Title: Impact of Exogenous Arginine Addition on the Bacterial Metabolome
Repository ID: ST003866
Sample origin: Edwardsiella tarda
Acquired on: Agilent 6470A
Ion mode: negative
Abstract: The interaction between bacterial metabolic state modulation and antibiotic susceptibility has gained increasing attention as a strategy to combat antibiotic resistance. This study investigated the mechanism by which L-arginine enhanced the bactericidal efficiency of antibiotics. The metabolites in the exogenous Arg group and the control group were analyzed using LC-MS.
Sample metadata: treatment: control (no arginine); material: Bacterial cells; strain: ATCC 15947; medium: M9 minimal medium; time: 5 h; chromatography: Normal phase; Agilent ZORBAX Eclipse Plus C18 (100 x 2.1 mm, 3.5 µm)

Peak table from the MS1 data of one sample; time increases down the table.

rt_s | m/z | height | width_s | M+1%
33 | 226.8939 | 1.3e6 | 1 | -
33 | 294.8841 | 1.2e6 | 1 | -
33 | 395.2197 | 1.2e6 | 2 | -
33 | 627.7231 | 1.1e6 | 1 | -
33 | 435.9565 | 1.0e6 | 3 | -
33 | 293.8767 | 9.4e5 | 1 | -
34 | 340.8531 | 6.5e6 | 3 | 12
34 | 772.5802 | 5.7e6 | 1 | 24
34 | 454.7933 | 5.4e6 | 2 | 20
34 | 918.5116 | 5.4e6 | 1 | 32
34 | 466.8155 | 5.2e6 | 2 | 12
34 | 240.9102 | 5.1e6 | 10 | -
34 | 486.7850 | 4.7e6 | 2 | 17
34 | 280.8684 | 4.1e6 | 2 | -
34 | 187.9278 | 3.5e6 | 2 | -
34 | 626.6484 | 3.5e6 | 1 | 25
34 | 670.6604 | 3.5e6 | 1 | -
34 | 305.8603 | 3.4e6 | 6 | -
34 | 628.7197 | 3.4e6 | 1 | 28
34 | 698.6536 | 3.2e6 | 1 | -
34 | 421.7963 | 3.1e6 | 3 | -
34 | 538.7455 | 2.9e6 | 2 | -
34 | 551.7270 | 2.9e6 | 1 | -
34 | 250.8578 | 2.8e6 | 1 | -
34 | 671.6571 | 2.7e6 | 1 | -
34 | 312.8589 | 2.6e6 | 3 | -
34 | 502.7601 | 2.5e6 | 3 | -
34 | 550.7277 | 2.5e6 | 1 | -
34 | 699.6518 | 2.5e6 | 1 | -
34 | 212.8781 | 2.4e6 | 2 | -
34 | 916.5159 | 2.3e6 | 1 | 72
34 | 394.7925 | 2.2e6 | 1 | -
34 | 292.8684 | 2.2e6 | 2 | -
34 | 412.7833 | 2.2e6 | 1 | -
34 | 658.6391 | 2.2e6 | 1 | 22
34 | 474.7802 | 2.1e6 | 5 | -
34 | 218.8676 | 2.1e6 | 2 | -
34 | 496.7875 | 2.1e6 | 3 | 23
34 | 686.6712 | 2.1e6 | 1 | -
34 | 260.8625 | 2.0e6 | 1 | -
34 | 846.5815 | 2.0e6 | 1 | -
34 | 364.7978 | 2.0e6 | 2 | -
34 | 660.7092 | 1.9e6 | 2 | -
34 | 479.7104 | 1.9e6 | 2 | -
34 | 424.2459 | 1.8e6 | 2 | -
34 | 615.7114 | 1.7e6 | 3 | -
34 | 770.5839 | 1.7e6 | 1 | -
34 | 324.8579 | 1.7e6 | 5 | -
34 | 279.8605 | 1.7e6 | 3 | -
34 | 441.7856 | 1.7e6 | 3 | -
34 | 479.7965 | 1.6e6 | 2 | -
34 | 620.7110 | 1.6e6 | 3 | -
34 | 684.6768 | 1.6e6 | 1 | -
34 | 450.2621 | 1.6e6 | 1 | -
34 | 586.6875 | 1.6e6 | 2 | 21
34 | 422.7857 | 1.6e6 | 1 | -
34 | 768.6379 | 1.6e6 | 2 | -
34 | 704.6480 | 1.5e6 | 1 | -
34 | 339.8573 | 1.5e6 | 2 | -
34 | 264.8735 | 1.5e6 | 2 | -
34 | 439.8063 | 1.5e6 | 3 | -
34 | 456.7545 | 1.5e6 | 3 | 30
34 | 771.5800 | 1.4e6 | 1 | -
34 | 564.2023 | 1.4e6 | 1 | -
34 | 676.6514 | 1.4e6 | 1 | -
34 | 804.5698 | 1.4e6 | 1 | -
34 | 278.8527 | 1.4e6 | 3 | -
34 | 384.8453 | 1.4e6 | 6 | -
34 | 624.6527 | 1.3e6 | 1 | -
34 | 311.8618 | 1.3e6 | 2 | -
34 | 421.2357 | 1.2e6 | 1 | -
34 | 612.7457 | 1.2e6 | 1 | -
34 | 512.7071 | 1.2e6 | 1 | -
34 | 625.6413 | 1.2e6 | 2 | -
34 | 621.7101 | 1.2e6 | 3 | -
34 | 338.8392 | 1.2e6 | 5 | -
34 | 656.6440 | 1.1e6 | 1 | -
34 | 350.8569 | 1.1e6 | 5 | -
34 | 368.7933 | 1.1e6 | 2 | -
34 | 312.8409 | 1.1e6 | 7 | -
34 | 718.6613 | 1.1e6 | 1 | -
34 | 817.5777 | 1.0e6 | 1 | 58
34 | 404.7972 | 1.0e6 | 1 | -
34 | 848.5807 | 1.0e6 | 1 | -
34 | 138.6797 | 1.0e6 | 1 | -
34 | 458.7895 | 9.9e5 | 2 | -
34 | 413.7909 | 9.8e5 | 4 | -
34 | 265.0561 | 9.8e5 | 7 | -
34 | 840.5689 | 9.6e5 | 1 | -
34 | 435.8116 | 9.2e5 | 2 | -
34 | 332.8682 | 9.1e5 | 2 | -
34 | 385.8442 | 9.0e5 | 7 | -
34 | 667.6529 | 9.0e5 | 2 | 59
34 | 922.5090 | 8.4e5 | 1 | -
34 | 644.6593 | 8.4e5 | 1 | -
34 | 584.6377 | 8.3e5 | 1 | -
34 | 478.7971 | 8.3e5 | 2 | -
34 | 586.7098 | 8.1e5 | 1 | -
34 | 102.1968 | 7.7e5 | 1 | -
34 | 437.8124 | 7.7e5 | 4 | -
34 | 210.8627 | 7.7e5 | 2 | -
34 | 730.5694 | 7.6e5 | 1 | -
34 | 732.6206 | 7.6e5 | 2 | -
34 | 697.6544 | 7.6e5 | 1 | -
34 | 497.8119 | 7.6e5 | 2 | -
34 | 978.4797 | 7.4e5 | 1 | -
34 | 629.6356 | 7.2e5 | 2 | -
34 | 304.8707 | 7.0e5 | 5 | -
34 | 120.6970 | 6.9e5 | 1 | -
34 | 321.8717 | 4.8e6 | 9 | -
34 | 486.7650 | 3.4e6 | 6 | 18
34 | 599.7163 | 3.2e6 | 3 | 23
34 | 105.9345 | 3.1e6 | 5 | -
34 | 472.7592 | 2.2e6 | 8 | -
34 | 541.7105 | 1.9e6 | 2 | 29
34 | 451.7899 | 1.8e6 | 4 | 46
34 | 469.7803 | 1.8e6 | 4 | 37
34 | 395.7793 | 1.8e6 | 3 | -
34 | 328.8350 | 1.0e6 | 2 | -
34 | 703.6384 | 9.7e5 | 2 | -
34 | 162.9323 | 9.3e5 | 7 | -
34 | 466.7937 | 9.2e5 | 2 | -
34 | 525.7157 | 8.6e5 | 3 | -
34 | 121.9498 | 8.1e5 | 10 | -
34 | 362.7830 | 8.1e5 | 3 | -
34 | 358.8461 | 7.7e5 | 6 | -
34 | 597.7196 | 7.2e5 | 3 | -
34 | 570.7131 | 7.1e5 | 3 | -
34 | 320.8635 | 1.5e6 | 8 | -
34 | 151.9401 | 1.1e6 | 12 | -
34 | 304.9082 | 8.8e5 | 12 | -
34 | 298.8345 | 4.4e6 | 10 | -
34 | 376.8506 | 2.8e6 | 9 | -
34 | 544.6899 | 2.2e6 | 5 | 21
34 | 300.8313 | 1.6e6 | 10 | -
34 | 187.9410 | 1.3e6 | 35 | -
34 | 388.8405 | 1.2e6 | 16 | -
34 | 251.0767 | 1.1e6 | 23 | -
34 | 400.7563 | 7.4e5 | 7 | -
35 | 404.8454 | 4.3e6 | 10 | -
35 | 398.7591 | 2.0e6 | 7 | -
35 | 521.7729 | 1.4e6 | 19 | -
35 | 475.7794 | 1.2e6 | 4 | -
35 | 437.2300 | 1.2e6 | 4 | -
35 | 325.8325 | 1.1e6 | 11 | -
35 | 237.0610 | 9.7e5 | 11 | -
35 | 349.8665 | 2.9e6 | 14 | -
35 | 492.7703 | 1.5e6 | 5 | -
35 | 324.8340 | 1.3e6 | 10 | -
35 | 455.7856 | 1.3e6 | 6 | -
35 | 474.7599 | 9.5e5 | 9 | -
36 | 204.9432 | 1.6e6 | 10 | -
36 | 232.9306 | 9.1e5 | 36 | -
37 | 174.9325 | 2.5e6 | 17 | -
37 | 203.9354 | 2.3e6 | 22 | -
37 | 190.9198 | 1.4e6 | 11 | -
37 | 466.7464 | 7.2e5 | 9 | -
38 | 472.8327 | 1.5e6 | 10 | -
38 | 408.8219 | 1.3e6 | 13 | -
38 | 316.8004 | 1.2e6 | 10 | -
38 | 196.8840 | 7.2e5 | 18 | -
39 | 136.9085 | 4.6e6 | 18 | -
39 | 403.5550 | 1.6e6 | 9 | 29
39 | 326.9027 | 1.3e6 | 23 | -
39 | 178.9033 | 9.2e5 | 17 | -
39 | 318.7974 | 7.4e5 | 9 | -
41 | 197.8888 | 1.1e6 | 14 | -
42 | 138.9056 | 1.4e6 | 16 | -
42 | 170.8698 | 3.1e6 | 24 | -
42 | 126.8797 | 1.7e6 | 22 | -
42 | 362.8748 | 1.5e6 | 40 | 26
42 | 190.8773 | 9.6e5 | 6 | -
42 | 406.8459 | 7.8e5 | 26 | -
43 | 172.8668 | 2.1e6 | 24 | -
43 | 430.0105 | 1.0e6 | 26 | -
43 | 128.8767 | 1.0e6 | 23 | -
43 | 248.8865 | 7.1e5 | 29 | -
44 | 162.8379 | 1.3e6 | 28 | -
45 | 160.8408 | 1.1e6 | 29 | -
45 | 362.7831 | 9.6e5 | 16 | -
48 | 290.8534 | 2.6e6 | 26 | -
49 | 232.7633 | 8.8e5 | 23 | -
51 | 334.8795 | 7.7e5 | 44 | -
51 | 294.8300 | 7.3e5 | 25 | -
52 | 194.9234 | 2.8e6 | 45 | -
56 | 297.8267 | 2.0e6 | 32 | -
58 | 105.0180 | 3.2e6 | 53 | -
58 | 135.0285 | 8.7e5 | 17 | -
58 | 118.9255 | 1.3e6 | 16 | -
63 | 309.8558 | 3.7e6 | 31 | -
63 | 348.8586 | 1.9e6 | 35 | -
63 | 146.9223 | 1.7e6 | 45 | -
63 | 118.9255 | 1.4e6 | 5 | -
63 | 274.8585 | 7.5e5 | 31 | -
63 | 148.9175 | 7.3e5 | 45 | -
64 | 299.8245 | 7.1e5 | 28 | -
65 | 311.8513 | 1.3e6 | 30 | -
65 | 118.9255 | 1.6e6 | 10 | -
65 | 350.8573 | 9.3e5 | 24 | -
68 | 242.9430 | 5.4e6 | 10 | 5
